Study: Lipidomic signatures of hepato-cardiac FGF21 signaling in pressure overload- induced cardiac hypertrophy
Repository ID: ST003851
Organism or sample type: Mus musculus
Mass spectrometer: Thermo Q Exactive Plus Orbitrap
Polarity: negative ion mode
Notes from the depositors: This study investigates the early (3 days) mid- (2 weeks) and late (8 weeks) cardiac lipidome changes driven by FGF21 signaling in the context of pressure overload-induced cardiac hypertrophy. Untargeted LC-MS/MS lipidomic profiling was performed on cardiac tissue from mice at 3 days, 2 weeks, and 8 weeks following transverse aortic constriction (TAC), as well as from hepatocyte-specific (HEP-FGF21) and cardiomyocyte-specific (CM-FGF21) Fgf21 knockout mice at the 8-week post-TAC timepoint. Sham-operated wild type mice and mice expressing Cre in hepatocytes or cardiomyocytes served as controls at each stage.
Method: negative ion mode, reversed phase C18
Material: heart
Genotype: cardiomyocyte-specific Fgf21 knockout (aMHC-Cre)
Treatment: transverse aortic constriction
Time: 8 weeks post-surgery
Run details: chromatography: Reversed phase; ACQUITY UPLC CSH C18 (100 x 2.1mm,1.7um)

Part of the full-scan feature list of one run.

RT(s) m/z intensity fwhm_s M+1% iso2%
69 566.204 8.7e4 3 - -
69 532.266 6.5e4 6 - -
70 158.892 3.0e5 5 - -
71 720.410 6.4e4 6 - -
72 624.352 2.3e5 6 - -
73 480.300 3.6e5 4 15 -
73 255.233 3.2e5 5 26 -
73 608.318 1.9e5 5 - -
73 643.253 1.4e5 4 - -
73 839.620 1.3e5 5 55 -
73 762.601 1.2e5 5 76 -
73 1062.683 8.8e4 4 - -
73 273.017 8.1e4 6 - -
73 323.014 8.0e4 6 - -
73 533.043 7.0e4 5 - -
73 349.013 6.5e4 21 - -
73 447.028 6.4e4 10 - -
73 792.184 6.2e4 6 - -
74 530.302 4.2e5 5 22 34
74 859.588 4.1e5 5 64 19
74 689.259 4.0e5 5 39 -
74 158.081 3.4e5 75 - -
74 557.321 2.8e5 5 33 -
74 291.007 9.9e4 10 - -
74 230.988 7.6e4 3 - -
74 444.333 7.3e4 4 - -
74 387.027 6.7e4 11 - -
75 159.884 2.9e5 30 - -
75 536.300 1.0e5 4 - -
75 241.010 8.2e4 22 - -
75 243.077 6.7e4 27 - -
75 236.995 6.2e4 34 - -
75 771.066 6.0e4 8 - -
76 947.612 8.4e4 2 - -
77 158.892 2.9e5 4 - -
77 281.249 2.6e5 4 - -
77 506.325 1.1e5 6 - -
77 592.362 1.0e5 3 - -
77 470.349 7.0e4 4 - -
79 188.887 4.0e5 33 - -
79 179.859 8.2e4 24 - -
79 562.316 7.6e4 5 - -
80 584.357 2.8e5 4 29 -
80 180.858 2.1e5 25 - -
80 349.817 8.9e4 24 - -
80 176.858 6.0e4 6 - -
80 330.858 2.5e5 20 - -
80 390.269 1.7e5 4 - -
80 202.856 1.5e5 24 - -
80 177.859 1.5e5 24 - -
80 178.858 1.4e5 6 - -
80 381.196 9.7e4 3 - -
81 258.901 3.9e5 25 - -
81 248.826 3.2e5 25 - -
81 333.857 3.1e5 25 - -
81 200.850 2.0e5 25 - -
81 376.836 7.9e4 24 - -
81 204.878 7.3e4 24 - -
81 228.853 6.3e4 23 - -
82 524.336 2.5e5 4 24 -
84 520.305 6.1e4 3 - -
84 334.856 3.4e5 25 - -
84 242.823 3.2e5 25 - -
84 217.878 2.5e5 23 - -
84 335.857 2.0e5 24 - -
84 183.916 1.4e5 27 - -
84 227.907 1.3e5 26 - -
84 212.849 1.3e5 25 - -
84 190.858 9.9e4 24 - -
84 201.879 7.2e4 22 - -
85 459.294 2.8e5 8 28 -
85 206.850 7.5e4 24 - -
85 176.858 7.0e4 7 - -
86 526.352 3.0e5 5 23 -
87 241.825 6.6e4 24 - -
88 198.864 2.6e5 25 - -
88 338.858 2.0e5 25 - -
88 174.860 1.4e5 24 - -
88 210.848 1.0e5 22 - -
88 301.866 7.0e4 24 - -
89 192.889 2.3e5 2 - -
90 466.294 1.3e5 4 28 -
90 218.877 1.2e5 10 - -
90 207.878 1.1e5 24 - -
91 217.853 6.6e4 25 - -
91 462.300 3.6e5 4 26 -
92 161.893 3.3e5 17 - -
92 178.858 1.6e5 17 - -
92 195.854 6.9e4 23 - -
92 214.851 6.0e4 24 - -
93 341.884 8.4e4 23 - -
94 205.877 7.5e4 24 - -
95 198.903 2.9e5 24 - -
95 216.853 2.4e5 26 - -
95 171.884 1.5e5 24 - -
95 240.911 1.5e5 25 - -
95 197.851 8.3e4 24 - -
95 182.856 6.9e4 24 - -
96 304.866 1.0e5 24 - -
96 197.856 9.5e4 24 - -
96 176.858 7.8e4 8 - -
96 302.865 7.6e4 24 - -
97 332.856 1.9e5 23 - -
97 184.863 1.1e5 24 - -
97 245.816 6.8e4 24 - -
98 218.877 1.2e5 3 - -
98 245.824 3.3e5 25 - -
98 620.357 6.3e4 5 - -
99 245.895 3.4e5 25 - -
99 243.906 2.8e5 25 - -
99 330.858 2.3e5 4 - -
99 684.410 7.3e4 4 - -
100 652.384 1.9e5 6 35 -
100 377.143 1.1e5 3 - -
102 717.291 3.4e5 6 41 -
102 716.293 3.3e5 6 - -
102 585.352 2.6e5 6 29 -
102 508.330 2.3e5 4 27 -
102 762.600 1.1e5 5 61 -
102 671.286 7.7e4 7 - -
103 558.334 2.5e5 6 26 39
103 283.264 1.2e5 6 - -
103 839.619 1.1e5 5 61 -
103 666.400 8.0e4 7 - -
103 640.293 6.3e4 6 - -
103 218.129 6.2e4 26 - -
104 199.850 2.7e5 4 - -
104 636.350 1.7e5 6 29 -
104 342.855 1.2e5 12 - -
104 421.012 6.2e4 8 - -
104 819.216 6.1e4 6 - -
104 176.997 6.0e4 16 - -
105 367.003 6.6e4 10 - -
105 451.039 6.3e4 8 - -
106 161.884 3.8e5 36 - -
106 564.331 2.7e5 5 29 -
106 594.378 1.5e5 5 33 -
107 1003.674 6.7e4 4 - -
107 218.877 1.1e5 12 - -
108 427.159 1.8e5 4 - -
108 443.154 1.3e5 4 - -
108 505.114 6.7e4 4 - -
109 327.234 1.9e5 4 - -
110 330.858 2.8e5 19 - -
110 338.858 2.3e5 50 - -
111 218.877 1.2e5 5 - -
114 176.858 7.4e4 8 - -
115 161.884 4.1e5 17 - -
115 184.889 3.9e5 49 - -
115 184.863 2.0e5 7 - -
115 178.858 1.6e5 17 - -
115 158.889 1.1e5 5 - -
115 210.848 8.6e4 18 - -
116 501.152 4.3e5 3 - -
116 198.903 4.2e5 19 - -
116 150.888 4.0e5 5 - -
116 505.149 3.9e5 3 - -
116 161.893 3.7e5 26 - -
116 506.151 2.8e5 3 - -
116 445.190 2.5e5 3 - -
116 503.150 2.4e5 3 - -
116 429.195 2.1e5 3 - -
116 152.885 1.6e5 4 - -
116 164.888 1.5e5 5 - -
116 177.907 1.4e5 6 - -
116 667.533 1.4e5 4 63 -
116 473.283 1.3e5 4 - -
116 244.904 1.1e5 13 - -
116 162.887 1.0e5 5 - -
116 161.888 8.8e4 5 - -
116 206.850 8.3e4 183 - -
116 725.642 6.0e4 5 - -
116 218.877 1.2e5 7 - -
116 256.906 9.1e4 4 - -
116 163.888 6.1e4 8 - -
118 403.159 1.7e5 4 - -
118 419.154 1.3e5 4 - -
118 303.233 8.3e4 5 - -
122 202.857 1.6e5 3 - -
122 554.383 1.0e5 7 39 -
123 176.858 6.7e4 5 - -
127 457.114 1.6e5 4 - -
127 451.115 9.3e4 4 - -
127 210.848 8.0e4 10 - -
127 584.051 6.3e4 4 56 -
127 395.154 3.6e5 4 - -
127 330.858 2.7e5 14 13 -
127 454.114 1.1e5 4 - -
127 455.112 1.0e5 4 - -
127 611.070 9.7e4 4 - -
127 456.115 7.0e4 4 - -
128 337.856 6.7e4 63 - -
130 218.877 1.1e5 6 - -
130 466.331 6.8e4 4 - -
131 178.858 1.5e5 16 - -
131 176.858 6.9e4 12 - -
132 212.849 1.5e5 175 - -
133 184.889 3.7e5 24 - -
133 228.853 7.9e4 39 - -
135 161.893 3.1e5 5 - -
142 244.903 8.0e4 9 - -
144 161.893 3.1e5 9 - -
146 178.858 1.7e5 23 - -
147 596.394 2.9e5 7 33 -
149 247.824 1.2e5 60 - -
150 218.877 1.4e5 5 - -
150 180.972 9.9e4 32 - -
152 210.848 7.6e4 8 - -
153 176.858 7.6e4 12 - -
155 218.877 1.1e5 5 - -
156 178.977 7.2e4 34 - -
156 176.858 6.2e4 4 - -
157 218.877 1.2e5 10 - -
158 441.203 3.7e5 5 26 -
160 210.848 7.2e4 6 - -
161 374.173 3.5e5 4 - -
161 330.858 3.2e5 29 - -
161 436.132 1.3e5 5 - -
161 359.846 8.8e4 7 - -
161 176.858 8.3e4 16 - -
161 563.071 7.1e4 5 - -
162 371.154 3.5e5 4 - -
162 433.113 1.5e5 4 - -
162 433.133 1.1e5 4 - -
162 427.115 1.0e5 3 - -
162 341.858 9.7e4 6 - -
162 349.817 9.3e4 71 - -
162 431.112 8.6e4 4 - -
162 430.114 7.8e4 3 - -
162 430.133 7.7e4 4 - -
162 434.131 7.4e4 4 - -
162 432.114 7.0e4 3 - -
162 587.071 6.7e4 5 - -
162 212.997 6.1e4 20 - -
165 178.858 1.6e5 3 - -
165 210.848 7.7e4 10 - -
165 369.000 6.2e4 19 - -
165 479.320 6.1e4 4 - -
166 235.930 6.6e4 10 - -
167 152.885 3.9e5 7 - -
167 202.856 3.7e5 7 - -
167 161.893 3.4e5 56 - -
167 240.911 3.4e5 8 - -
167 274.896 3.3e5 7 - -
167 198.941 3.0e5 11 - -
167 259.901 2.8e5 7 - -
167 177.907 2.7e5 7 - -
167 312.172 2.5e5 10 - -
167 197.856 2.2e5 7 - -
167 557.152 2.2e5 6 - -
167 164.888 2.0e5 7 - -
167 183.916 2.0e5 185 - -
167 311.164 1.8e5 9 - -
167 341.885 1.7e5 105 - -
167 217.853 1.7e5 7 - -
167 151.888 1.6e5 6 - -
167 197.851 1.6e5 9 - -
167 227.907 1.5e5 170 - -
167 170.832 1.3e5 7 - -
167 162.887 1.3e5 8 - -
167 342.855 1.2e5 7 - -
167 161.888 1.1e5 8 - -
167 226.909 1.1e5 48 - -
167 192.855 1.1e5 16 - -
167 182.918 1.0e5 6 - -
167 256.906 1.0e5 7 - -
167 168.835 8.2e4 7 - -
167 309.175 8.1e4 9 - -
167 166.890 8.1e4 8 - -
167 275.896 7.4e4 8 - -
167 172.829 6.5e4 8 - -
167 209.822 6.2e4 121 - -
167 156.897 6.1e4 14 - -
169 397.169 3.8e5 6 - -
169 161.912 3.6e5 7 - -
169 159.884 3.3e5 148 18 -
169 723.595 3.1e5 6 - -
169 573.147 2.8e5 6 - -
169 184.863 2.6e5 7 - -
169 265.148 2.5e5 7 - -
169 156.980 2.4e5 7 - -
169 859.588 1.9e5 6 52 -
169 218.877 1.7e5 12 - -
169 243.953 1.4e5 7 - -
169 313.165 9.7e4 8 - -
169 279.164 9.5e4 8 - -
169 196.878 8.0e4 7 - -
169 185.863 7.6e4 7 - -
169 293.180 7.5e4 9 - -
169 725.642 7.4e4 12 - -
169 201.849 7.3e4 9 - -
169 353.201 6.7e4 17 - -
169 214.859 6.3e4 14 - -
175 178.858 1.4e5 10 - -
175 176.858 6.2e4 2 - -
176 210.848 9.9e4 16 - -
177 178.858 1.5e5 9 - -
178 176.858 6.7e4 3 - -
179 218.877 1.2e5 3 - -
179 582.415 6.8e4 7 - -
181 176.858 6.1e4 5 - -
181 492.346 2.3e5 6 31 -
183 218.877 1.3e5 6 - -
186 494.362 9.2e4 4 - -
187 839.488 3.8e5 4 52 17
187 866.557 8.3e4 4 71 -
188 293.179 6.7e4 9 - -
188 244.903 6.6e4 7 - -
190 195.854 1.4e5 76 - -
190 178.858 1.4e5 7 - -
190 176.858 9.0e4 6 - -
190 219.875 1.8e5 92 - -
190 173.881 1.2e5 87 - -
192 511.277 1.2e5 4 - -
193 210.848 9.6e4 15 - -
193 222.874 7.8e4 54 - -
193 244.903 7.2e4 10 - -
194 190.858 1.4e5 130 - -
194 178.977 7.6e4 29 - -
195 176.858 6.8e4 6 - -
196 224.871 6.7e4 77 - -
197 218.877 1.6e5 38 - -
198 171.884 2.9e5 47 - -
198 866.555 1.8e5 9 49 -
198 366.807 6.7e4 44 - -
199 882.552 6.1e4 8 - -
199 180.972 8.9e4 30 - -
199 864.541 6.2e4 6 - -
200 206.972 1.0e5 44 - -
201 791.488 3.5e5 5 47 -
202 176.858 7.0e4 4 - -
203 624.425 3.2e5 6 47 -
203 171.884 2.4e5 4 - -
203 650.441 8.6e4 5 - -
203 841.503 6.7e4 10 - -
205 203.877 9.1e4 110 - -
206 204.940 3.6e5 15 - -
206 176.858 8.5e4 7 - -
207 778.504 1.1e5 4 42 -
208 842.556 6.4e4 4 - -
208 211.849 6.0e4 97 - -
209 178.858 1.6e5 18 - -
209 538.412 6.0e4 4 - -
212 804.520 8.8e4 8 - -
212 210.848 8.7e4 11 - -
212 176.858 7.7e4 6 - -
213 178.858 1.8e5 7 - -
213 879.504 7.3e4 3 52 -
213 207.004 6.0e4 19 - -
214 161.893 3.8e5 19 - -
214 247.892 1.9e5 87 - -
214 207.878 1.9e5 110 - -
215 337.856 8.1e4 104 - -
215 212.997 6.5e4 6 - -
215 182.861 1.1e5 174 - -
215 246.895 6.0e4 81 - -
216 332.856 2.3e5 113 - -
216 633.438 6.6e4 6 - -
217 171.884 2.9e5 59 - -
217 180.858 2.3e5 179 - -
217 236.841 1.3e5 86 - -
217 762.601 1.1e5 11 44 -
217 351.009 7.8e4 16 - -
217 839.620 7.0e4 21 60 -
217 179.856 6.4e4 42 - -
217 306.868 6.3e4 45 - -
218 399.185 3.6e5 5 - -
218 461.144 2.6e5 3 22 32
218 745.611 2.4e5 63 - -
218 177.859 1.8e5 175 - -
218 455.146 1.5e5 3 - -
218 458.145 1.5e5 5 - -
218 459.144 1.4e5 4 - -
218 460.146 1.3e5 3 - -
218 245.903 9.3e4 80 - -
218 457.144 8.5e4 3 - -
218 297.147 7.3e4 19 - -
218 615.102 6.9e4 3 - -
219 859.588 2.6e5 9 67 23
219 917.429 7.1e4 3 - -
219 855.504 1.4e5 5 65 -
220 870.530 1.5e5 5 44 -
220 806.535 7.8e4 4 - -
221 604.462 9.3e4 3 - -
223 164.894 3.6e5 156 - -
223 176.858 7.8e4 14 - -
224 335.857 2.5e5 124 - -
224 210.848 8.7e4 4 - -
225 580.340 7.2e4 3 - -
226 743.488 8.0e4 4 - -
226 762.509 6.8e4 7 61 -
227 174.860 1.7e5 173 - -
228 205.877 1.2e5 145 - -
228 214.851 7.0e4 103 - -
229 210.848 9.0e4 12 - -
230 161.893 3.5e5 16 - -
230 301.866 9.4e4 127 - -
230 638.441 7.5e4 5 - -
231 662.465 6.1e4 4 - -
231 212.997 6.0e4 23 - -
